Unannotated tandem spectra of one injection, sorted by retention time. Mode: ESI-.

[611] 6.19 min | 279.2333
235.1685/14.1|279.2332/100.0

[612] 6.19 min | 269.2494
269.2493/100.0

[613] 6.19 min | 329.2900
241.8690/3.3|264.0203/3.3|269.2440/2.7|284.2693/3.0|311.2773/10.8|312.2781/2.2|313.2597/10.9|329.2888/100.0

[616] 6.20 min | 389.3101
329.2927/100.0

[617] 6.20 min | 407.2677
323.2249/3.9|389.2550/100.0|390.2584/43.7|391.2346/4.1|391.2530/10.5|407.2654/26.4

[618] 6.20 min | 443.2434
365.1660/100.0|425.1293/27.0

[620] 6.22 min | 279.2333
279.2326/100.0

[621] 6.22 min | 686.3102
279.2329/33.0|312.2928/53.6|641.5769/100.0

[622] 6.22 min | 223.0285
126.9061/85.1|148.8468/85.1|223.0279/100.0

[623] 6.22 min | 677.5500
126.9058/100.0

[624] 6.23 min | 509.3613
126.9052/67.7|165.0409/100.0|317.1151/90.3

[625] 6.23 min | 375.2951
280.2367/100.0|373.2772/100.0

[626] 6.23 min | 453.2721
389.2563/42.2|390.2533/24.7|407.2647/100.0|408.2638/35.6

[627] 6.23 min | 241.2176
223.2071/5.0|241.2175/100.0

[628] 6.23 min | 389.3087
329.2899/100.0|330.2938/59.3

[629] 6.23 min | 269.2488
269.2493/100.0

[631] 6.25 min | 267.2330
267.2315/100.0

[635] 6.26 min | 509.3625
165.0424/100.0

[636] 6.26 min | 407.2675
389.2543/100.0|390.2581/36.5|391.2571/5.1|407.2652/42.9

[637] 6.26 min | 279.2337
279.2325/100.0

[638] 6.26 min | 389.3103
329.2890/100.0

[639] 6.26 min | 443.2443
112.9852/100.0|366.1655/65.7

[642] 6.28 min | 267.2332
267.2337/100.0

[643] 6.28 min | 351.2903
224.8036/8.5|305.1979/11.8|351.2889/100.0

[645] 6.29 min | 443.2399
365.1628/100.0|407.2657/31.5|425.1381/29.2

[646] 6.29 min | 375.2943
167.1087/55.9|279.2326/100.0

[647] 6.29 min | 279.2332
279.2326/100.0

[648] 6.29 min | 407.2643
389.2545/100.0|390.2577/32.8|390.2911/5.3|391.2253/5.2|391.2449/4.9|391.2611/4.7|407.2674/58.6

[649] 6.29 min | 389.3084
330.3000/100.0

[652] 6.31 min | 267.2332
267.2329/100.0

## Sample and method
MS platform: Bruker timsTOF
Run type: blank
This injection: fractiontype: no; sample source: Wash; season: no; month: no; temp: no
Title: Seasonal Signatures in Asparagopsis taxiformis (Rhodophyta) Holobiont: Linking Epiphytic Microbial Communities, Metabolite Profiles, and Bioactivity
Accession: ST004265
